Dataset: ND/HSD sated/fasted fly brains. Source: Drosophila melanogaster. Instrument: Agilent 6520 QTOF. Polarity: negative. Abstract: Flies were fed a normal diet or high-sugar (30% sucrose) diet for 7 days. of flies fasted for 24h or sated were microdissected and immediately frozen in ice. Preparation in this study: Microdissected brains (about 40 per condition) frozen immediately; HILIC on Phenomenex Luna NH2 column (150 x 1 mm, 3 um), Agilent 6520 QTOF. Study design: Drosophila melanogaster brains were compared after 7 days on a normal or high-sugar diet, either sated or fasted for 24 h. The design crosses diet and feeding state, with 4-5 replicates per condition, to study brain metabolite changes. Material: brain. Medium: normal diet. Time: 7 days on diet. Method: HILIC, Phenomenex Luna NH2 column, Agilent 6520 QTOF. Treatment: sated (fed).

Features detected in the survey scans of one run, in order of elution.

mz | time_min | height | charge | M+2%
880.504 | 5.50 | 1.5e3 | - | -
212.075 | 5.50 | 8.1e2 | - | -
339.214 | 5.50 | 7.7e2 | - | -
849.564 | 5.50 | 6.8e2 | - | -
917.486 | 5.51 | 8.8e2 | 1 | -
893.464 | 5.51 | 7.9e2 | - | -
353.209 | 5.51 | 7.9e2 | - | -
845.523 | 5.53 | 1.5e3 | - | -
177.043 | 5.53 | 8.1e2 | - | -
265.148 | 5.55 | 1.4e3 | - | -
258.920 | 5.55 | 1.4e3 | - | -
297.245 | 5.55 | 1.2e3 | - | -
877.484 | 5.55 | 1.0e3 | 1 | -
941.521 | 5.55 | 6.8e2 | - | -
121.027 | 5.56 | 9.2e2 | - | -
335.221 | 5.56 | 7.2e2 | - | -
915.473 | 5.56 | 6.9e2 | - | -
130.992 | 5.56 | 6.7e2 | - | -
249.032 | 5.58 | 1.2e3 | - | -
846.532 | 5.58 | 1.0e3 | - | -
350.205 | 5.58 | 8.5e2 | - | -
261.056 | 5.60 | 9.2e2 | - | -
379.243 | 5.60 | 7.8e2 | - | -
939.496 | 5.60 | 6.8e2 | 1 | -
843.509 | 5.61 | 7.9e2 | - | -
843.501 | 5.63 | 7.9e2 | - | -
239.076 | 5.63 | 7.3e2 | - | -
821.524 | 5.65 | 9.7e2 | - | -
1015.983 | 5.65 | 9.2e2 | - | -
285.099 | 5.66 | 1.7e3 | 1 | -
309.202 | 5.66 | 1.4e3 | - | -
251.200 | 5.68 | 1.2e3 | - | -
807.991 | 5.68 | 6.6e2 | - | -
294.181 | 5.70 | 1.0e3 | - | -
242.221 | 5.71 | 1.9e3 | - | -
285.045 | 5.71 | 7.4e2 | - | -
247.042 | 5.75 | 1.9e3 | - | -
176.928 | 5.75 | 8.0e2 | - | -
239.200 | 5.76 | 6.8e2 | - | -
388.814 | 5.76 | 6.7e2 | - | -
310.209 | 5.76 | 6.6e2 | - | -
150.939 | 5.76 | 6.5e2 | - | -
161.045 | 5.78 | 7.2e2 | - | -
254.906 | 5.78 | 7.0e2 | - | -
821.533 | 5.78 | 6.5e2 | - | -
156.949 | 5.81 | 1.1e3 | - | -
270.880 | 5.81 | 1.1e3 | - | -
712.489 | 5.83 | 7.5e2 | - | -
267.193 | 5.83 | 7.3e2 | - | -
310.902 | 5.83 | 6.6e2 | - | -
152.934 | 5.83 | 6.5e2 | - | -
309.205 | 5.88 | 2.2e3 | - | -
288.910 | 5.88 | 9.6e2 | - | -
345.175 | 5.88 | 9.1e2 | - | -
233.923 | 5.88 | 8.0e2 | - | -
138.940 | 5.91 | 7.7e2 | - | -
345.171 | 5.91 | 7.4e2 | - | -
803.473 | 5.91 | 7.0e2 | - | -
247.045 | 5.93 | 2.2e3 | - | -
286.911 | 5.93 | 1.3e3 | - | -
326.181 | 5.93 | 8.0e2 | - | -
717.527 | 5.93 | 7.0e2 | - | -
217.026 | 5.93 | 6.6e2 | - | -
156.947 | 5.95 | 1.4e3 | - | -
781.486 | 5.95 | 1.2e3 | - | -
201.035 | 5.95 | 8.8e2 | - | -
209.068 | 5.95 | 6.6e2 | - | -
779.470 | 5.96 | 1.9e3 | - | -
284.267 | 5.96 | 1.2e3 | - | -
234.923 | 5.96 | 7.0e2 | - | -
226.189 | 5.98 | 1.8e3 | - | -
261.057 | 6.00 | 9.1e2 | - | -
217.029 | 6.00 | 7.4e2 | - | -
780.475 | 6.01 | 1.0e3 | - | -
714.506 | 6.03 | 1.6e3 | - | -
176.928 | 6.03 | 7.8e2 | - | -
193.056 | 6.05 | 1.1e3 | - | -
378.090 | 6.06 | 1.2e3 | - | -
729.562 | 6.08 | 1.5e3 | - | -
115.074 | 6.08 | 1.2e3 | - | -
448.137 | 6.08 | 1.1e3 | - | -
239.075 | 6.08 | 9.3e2 | - | -
292.890 | 6.10 | 1.0e3 | - | -
509.288 | 6.10 | 8.4e2 | - | -
781.480 | 6.10 | 8.1e2 | - | -
116.072 | 6.11 | 2.0e3 | - | -
201.038 | 6.11 | 1.1e3 | - | -
156.950 | 6.11 | 9.6e2 | - | -
285.043 | 6.11 | 9.1e2 | - | -
121.033 | 6.11 | 7.5e2 | - | -
176.984 | 6.13 | 9.5e2 | - | -
177.043 | 6.13 | 8.5e2 | - | -
119.976 | 6.13 | 6.5e2 | - | -
1015.984 | 6.15 | 9.7e2 | - | -
200.175 | 6.16 | 1.1e3 | - | -
727.546 | 6.18 | 1.1e3 | - | -
730.567 | 6.18 | 8.0e2 | - | -
192.902 | 6.20 | 1.3e3 | - | -
621.099 | 6.21 | 1.3e3 | - | -
161.043 | 6.21 | 9.6e2 | - | -
138.941 | 6.21 | 6.7e2 | - | -
1031.977 | 6.21 | 6.5e2 | - | -
284.267 | 6.23 | 8.5e2 | - | -
239.078 | 6.25 | 1.0e3 | - | -
94.982 | 6.25 | 6.8e2 | - | -
213.185 | 6.26 | 2.2e3 | - | -
862.547 | 6.26 | 9.3e2 | - | -
715.515 | 6.26 | 7.9e2 | - | -
358.880 | 6.26 | 7.2e2 | - | -
507.269 | 6.30 | 1.3e3 | - | -
716.523 | 6.31 | 1.5e3 | - | -
210.919 | 6.33 | 1.6e3 | - | -
483.270 | 6.33 | 7.9e2 | - | -
282.084 | 6.36 | 2.1e3 | - | -
239.077 | 6.36 | 9.2e2 | - | -
186.973 | 6.36 | 7.2e2 | - | -
507.273 | 6.38 | 1.2e3 | 1 | -
342.110 | 6.38 | 7.1e2 | - | -
221.065 | 6.38 | 6.7e2 | - | -
233.043 | 6.40 | 1.2e3 | - | -
270.881 | 6.40 | 1.1e3 | - | -
176.926 | 6.43 | 6.7e2 | - | -
738.507 | 6.46 | 1.0e3 | - | -
177.038 | 6.48 | 1.1e3 | - | -
712.490 | 6.50 | 7.3e2 | - | -
285.046 | 6.51 | 1.0e3 | - | -
232.026 | 6.53 | 7.1e2 | - | -
194.939 | 6.55 | 1.9e3 | - | -
263.047 | 6.55 | 6.5e2 | - | -
115.066 | 6.60 | 1.7e3 | - | -
249.029 | 6.61 | 1.2e3 | - | -
193.055 | 6.61 | 9.4e2 | - | -
154.049 | 6.61 | 8.1e2 | - | -
254.904 | 6.61 | 7.9e2 | - | -
138.938 | 6.63 | 7.5e2 | - | -
138.020 | 6.68 | 9.5e2 | - | -
343.260 | 6.70 | 1.4e3 | - | -
744.551 | 6.70 | 1.1e3 | - | -
352.852 | 6.70 | 6.7e2 | - | -
983.989 | 6.71 | 9.3e2 | - | -
176.927 | 6.71 | 8.1e2 | - | -
861.548 | 6.73 | 7.9e2 | - | -
288.906 | 6.73 | 6.5e2 | - | -
115.065 | 6.75 | 1.4e3 | - | -
342.113 | 6.75 | 6.8e2 | - | -
225.187 | 6.76 | 8.0e2 | - | -
281.250 | 6.78 | 1.1e3 | - | -
116.069 | 6.78 | 9.3e2 | - | -
213.187 | 6.78 | 7.9e2 | - | -
352.857 | 6.81 | 7.1e2 | - | -
129.092 | 6.83 | 7.8e2 | - | -
481.255 | 6.85 | 1.4e3 | - | -
192.901 | 6.85 | 9.5e2 | - | -
715.506 | 6.85 | 7.2e2 | - | -
378.089 | 6.86 | 1.1e3 | - | -
121.030 | 6.90 | 9.9e2 | - | -
687.539 | 6.95 | 7.8e2 | - | -
197.154 | 6.96 | 6.9e2 | - | -
292.891 | 6.98 | 1.2e3 | - | -
435.082 | 6.98 | 7.2e2 | - | -
342.110 | 7.01 | 6.7e2 | - | -
221.068 | 7.03 | 6.5e2 | - | -
401.129 | 7.05 | 1.7e3 | 1 | -
176.928 | 7.06 | 1.0e3 | - | -
177.039 | 7.06 | 8.2e2 | - | -
138.942 | 7.06 | 7.7e2 | - | -
285.045 | 7.08 | 8.1e2 | - | -
233.045 | 7.10 | 1.2e3 | - | -
261.057 | 7.11 | 7.5e2 | - | -
215.036 | 7.11 | 7.3e2 | - | -
687.540 | 7.16 | 8.7e2 | - | -
254.959 | 7.16 | 8.1e2 | - | -
1015.983 | 7.18 | 1.1e3 | - | -
233.922 | 7.18 | 7.6e2 | - | -
969.000 | 7.18 | 7.0e2 | - | -
209.071 | 7.18 | 6.6e2 | - | -
148.043 | 7.20 | 1.8e3 | - | -
285.049 | 7.20 | 6.9e2 | - | -
342.116 | 7.21 | 6.8e2 | - | -
210.919 | 7.23 | 2.1e3 | - | -
134.972 | 7.26 | 8.7e2 | - | -
281.251 | 7.28 | 9.7e2 | - | -
138.941 | 7.28 | 8.1e2 | - | -
208.070 | 7.31 | 1.5e3 | - | -
185.154 | 7.31 | 1.5e3 | - | -
958.971 | 7.31 | 8.5e2 | - | -
378.091 | 7.31 | 7.6e2 | - | -
177.042 | 7.33 | 7.9e2 | - | -
342.111 | 7.33 | 6.6e2 | - | -
249.028 | 7.35 | 1.6e3 | - | -
258.923 | 7.35 | 1.4e3 | - | -
270.882 | 7.35 | 1.0e3 | - | -
256.235 | 7.35 | 8.5e2 | - | -
292.889 | 7.38 | 9.2e2 | - | -
204.914 | 7.38 | 8.6e2 | - | -
715.519 | 7.40 | 6.6e2 | - | -
285.046 | 7.41 | 1.1e3 | - | -
115.067 | 7.41 | 9.1e2 | - | -
150.935 | 7.45 | 8.1e2 | - | -
687.543 | 7.46 | 9.6e2 | - | -
186.972 | 7.46 | 8.4e2 | - | -
193.053 | 7.51 | 1.4e3 | - | -
293.176 | 7.51 | 9.1e2 | - | -
730.571 | 7.51 | 7.5e2 | - | -
210.923 | 7.53 | 1.8e3 | - | -
715.507 | 7.56 | 6.6e2 | - | -
120.037 | 7.58 | 8.1e2 | - | -
186.973 | 7.60 | 9.0e2 | - | -
717.523 | 7.60 | 6.5e2 | - | -
285.099 | 7.61 | 2.1e3 | - | -
292.890 | 7.61 | 1.1e3 | - | -
233.045 | 7.63 | 1.3e3 | - | -
138.942 | 7.63 | 8.4e2 | - | -
185.156 | 7.63 | 7.2e2 | - | -
122.967 | 7.63 | 6.5e2 | - | -
177.042 | 7.65 | 7.4e2 | - | -
212.911 | 7.65 | 7.2e2 | - | -
119.975 | 7.68 | 8.8e2 | - | -
261.059 | 7.70 | 6.9e2 | - | -
120.040 | 7.70 | 6.8e2 | - | -
265.146 | 7.71 | 7.2e2 | - | -
727.546 | 7.76 | 9.7e2 | - | -
150.934 | 7.76 | 7.2e2 | - | -
691.978 | 7.80 | 6.8e2 | - | -
1030.007 | 7.90 | 1.1e3 | - | -
288.910 | 7.90 | 6.5e2 | - | -
743.548 | 7.91 | 1.0e3 | - | -
174.953 | 7.95 | 1.7e3 | - | -
177.040 | 7.96 | 8.4e2 | - | -
261.055 | 7.96 | 6.7e2 | - | -
192.901 | 7.98 | 1.2e3 | - | -
234.922 | 8.00 | 8.6e2 | - | -
738.506 | 8.00 | 7.9e2 | - | -
185.028 | 8.00 | 7.4e2 | - | -
233.923 | 8.01 | 7.8e2 | - | -
204.912 | 8.03 | 6.7e2 | - | -
341.106 | 8.05 | 8.4e2 | - | -
741.525 | 8.05 | 8.4e2 | - | -
212.073 | 8.05 | 7.9e2 | - | -
315.253 | 8.10 | 8.3e2 | - | -
180.035 | 8.11 | 9.5e2 | - | -
193.052 | 8.13 | 1.3e3 | - | -
288.908 | 8.15 | 8.0e2 | - | -
285.098 | 8.16 | 1.5e3 | - | -
234.919 | 8.16 | 8.6e2 | - | -
1031.978 | 8.16 | 6.6e2 | - | -
124.990 | 8.18 | 1.5e3 | - | -
233.043 | 8.20 | 1.4e3 | - | -
88.042 | 8.23 | 8.9e2 | - | -
265.150 | 8.23 | 6.5e2 | - | -
249.028 | 8.25 | 1.7e3 | - | -
352.854 | 8.25 | 7.7e2 | - | -
214.912 | 8.25 | 6.6e2 | - | -
120.039 | 8.26 | 8.7e2 | - | -
254.957 | 8.26 | 8.5e2 | - | -
205.159 | 8.26 | 6.9e2 | - | -
176.982 | 8.28 | 1.5e3 | - | -
128.033 | 8.28 | 8.9e2 | - | -
120.037 | 8.28 | 8.1e2 | - | -
212.073 | 8.28 | 7.9e2 | - | -
171.011 | 8.28 | 7.6e2 | - | -
285.046 | 8.30 | 7.9e2 | - | -
983.997 | 8.31 | 1.1e3 | - | -
261.058 | 8.31 | 1.1e3 | - | -
1015.986 | 8.31 | 1.0e3 | - | -
88.040 | 8.33 | 1.1e3 | - | -
716.528 | 8.33 | 1.0e3 | - | -
325.022 | 8.33 | 9.0e2 | - | -
199.071 | 8.33 | 8.1e2 | - | -
254.904 | 8.35 | 1.0e3 | - | -
112.985 | 8.35 | 7.1e2 | - | -
207.011 | 8.36 | 1.7e3 | 1 | -
199.170 | 8.36 | 9.7e2 | - | -
265.146 | 8.38 | 7.0e2 | - | -
283.987 | 8.38 | 6.8e2 | - | -
177.040 | 8.40 | 8.8e2 | - | -
268.078 | 8.40 | 8.4e2 | - | -
130.991 | 8.40 | 6.8e2 | - | -
272.882 | 8.40 | 6.5e2 | - | -
258.920 | 8.43 | 1.8e3 | - | -
337.212 | 8.43 | 1.6e3 | - | -
233.046 | 8.45 | 1.4e3 | - | -
165.977 | 8.45 | 6.7e2 | - | -
170.042 | 8.46 | 1.0e3 | - | -
435.082 | 8.46 | 7.2e2 | - | -
268.154 | 8.46 | 6.9e2 | - | -
206.010 | 8.48 | 1.4e3 | - | -
199.168 | 8.50 | 1.0e3 | - | -
254.953 | 8.50 | 8.3e2 | - | -
337.904 | 8.50 | 7.3e2 | - | -
983.991 | 8.50 | 6.9e2 | - | -
98.952 | 8.51 | 1.6e3 | - | -
165.980 | 8.51 | 7.0e2 | - | -
281.246 | 8.53 | 9.2e2 | - | -
268.075 | 8.55 | 1.0e3 | - | -
114.925 | 8.55 | 8.9e2 | - | -
286.911 | 8.56 | 2.2e3 | - | -
1002.923 | 8.58 | 1.7e3 | - | -
135.970 | 8.58 | 1.1e3 | - | -
152.935 | 8.58 | 9.9e2 | - | -
272.881 | 8.58 | 6.5e2 | - | -
174.955 | 8.60 | 2.1e3 | - | -
115.076 | 8.60 | 1.2e3 | - | -
687.545 | 8.60 | 8.4e2 | - | -
112.981 | 8.60 | 6.5e2 | - | -
193.053 | 8.61 | 1.4e3 | - | -
283.985 | 8.61 | 7.8e2 | - | -
209.071 | 8.61 | 7.0e2 | - | -
625.333 | 8.61 | 6.8e2 | 1 | -
253.019 | 8.63 | 8.5e2 | - | -
212.910 | 8.63 | 6.9e2 | - | -
110.976 | 8.65 | 2.1e3 | - | -
132.936 | 8.65 | 1.5e3 | - | -
270.879 | 8.65 | 1.5e3 | - | -
177.038 | 8.65 | 1.1e3 | - | -
303.048 | 8.65 | 6.5e2 | - | -
152.034 | 8.65 | 6.5e2 | - | -
173.076 | 8.66 | 8.4e2 | - | -
208.069 | 8.68 | 1.7e3 | - | -
209.067 | 8.68 | 7.5e2 | - | -
857.518 | 8.68 | 7.1e2 | - | -
135.031 | 8.70 | 1.5e3 | - | -
254.905 | 8.71 | 1.0e3 | - | -
336.898 | 8.73 | 1.8e3 | - | -
192.902 | 8.73 | 1.5e3 | - | -
155.946 | 8.75 | 1.7e3 | - | -
285.047 | 8.75 | 1.1e3 | - | -
205.159 | 8.75 | 7.1e2 | - | -
138.941 | 8.76 | 1.2e3 | - | -
539.139 | 8.76 | 1.0e3 | - | -
254.958 | 8.76 | 1.0e3 | - | -
435.086 | 8.76 | 8.3e2 | - | -
150.938 | 8.76 | 7.2e2 | - | -
234.922 | 8.78 | 1.0e3 | - | -
177.042 | 8.78 | 9.8e2 | - | -
292.890 | 8.80 | 1.5e3 | - | -
716.520 | 8.80 | 9.4e2 | - | -
138.019 | 8.80 | 7.6e2 | - | -
176.929 | 8.81 | 1.3e3 | - | -
208.070 | 8.81 | 1.3e3 | - | -
485.292 | 8.81 | 1.0e3 | - | -
271.083 | 8.81 | 7.3e2 | - | -
171.101 | 8.81 | 7.2e2 | - | -
180.992 | 8.81 | 6.9e2 | - | -
233.044 | 8.83 | 1.6e3 | - | -
485.299 | 8.83 | 8.7e2 | - | -
150.935 | 8.83 | 8.4e2 | - | -
253.022 | 8.83 | 7.9e2 | - | -
156.948 | 8.85 | 1.8e3 | - | -
585.339 | 8.85 | 1.4e3 | 1 | -
122.967 | 8.86 | 9.3e2 | - | -
161.040 | 8.86 | 6.6e2 | - | -
241.216 | 8.88 | 7.1e2 | - | -
314.925 | 8.88 | 6.6e2 | - | -
1030.014 | 8.90 | 1.0e3 | - | -
329.190 | 8.90 | 1.0e3 | 1 | -
120.040 | 8.90 | 8.8e2 | - | -
1031.982 | 8.90 | 6.9e2 | - | -
983.995 | 8.91 | 1.5e3 | - | -
318.096 | 8.91 | 1.0e3 | - | -
1042.044 | 8.91 | 9.2e2 | - | -
61.989 | 8.93 | 1.7e3 | - | -
171.006 | 8.93 | 1.2e3 | - | -
842.589 | 8.93 | 8.3e2 | 1 | -
1015.986 | 8.93 | 8.1e2 | - | -
358.876 | 8.93 | 7.6e2 | - | -
256.095 | 8.93 | 6.7e2 | - | -
150.935 | 8.95 | 8.7e2 | - | -
800.582 | 8.98 | 7.4e2 | - | -
313.932 | 9.00 | 9.6e2 | - | -
352.080 | 9.00 | 8.3e2 | - | -
352.855 | 9.00 | 7.2e2 | - | -
958.971 | 9.01 | 8.1e2 | - | -
714.508 | 9.01 | 6.9e2 | - | -
110.975 | 9.03 | 8.0e2 | - | -
336.901 | 9.05 | 9.9e2 | - | -
122.969 | 9.05 | 8.8e2 | - | -
270.208 | 9.08 | 1.5e3 | - | -
836.539 | 9.08 | 1.4e3 | 1 | -
177.039 | 9.08 | 1.2e3 | - | -
186.972 | 9.08 | 1.1e3 | - | -
337.125 | 9.08 | 7.3e2 | - | -
617.271 | 9.08 | 7.0e2 | - | -
838.550 | 9.08 | 6.8e2 | - | -
566.156 | 9.08 | 6.6e2 | - | -
316.116 | 9.10 | 2.1e3 | - | -
270.205 | 9.10 | 1.1e3 | - | -
834.524 | 9.10 | 9.1e2 | - | -
174.057 | 9.10 | 7.5e2 | - | -
270.879 | 9.11 | 1.2e3 | - | -
204.912 | 9.11 | 7.8e2 | - | -
242.079 | 9.13 | 1.4e3 | - | -
247.049 | 9.13 | 1.4e3 | - | -
210.918 | 9.13 | 1.3e3 | - | -
261.056 | 9.13 | 6.8e2 | - | -
208.934 | 9.15 | 1.6e3 | - | -
171.138 | 9.15 | 1.3e3 | - | -
800.551 | 9.15 | 1.1e3 | 1 | 60
770.532 | 9.16 | 2.0e3 | 1 | -
286.910 | 9.18 | 7.6e2 | - | -
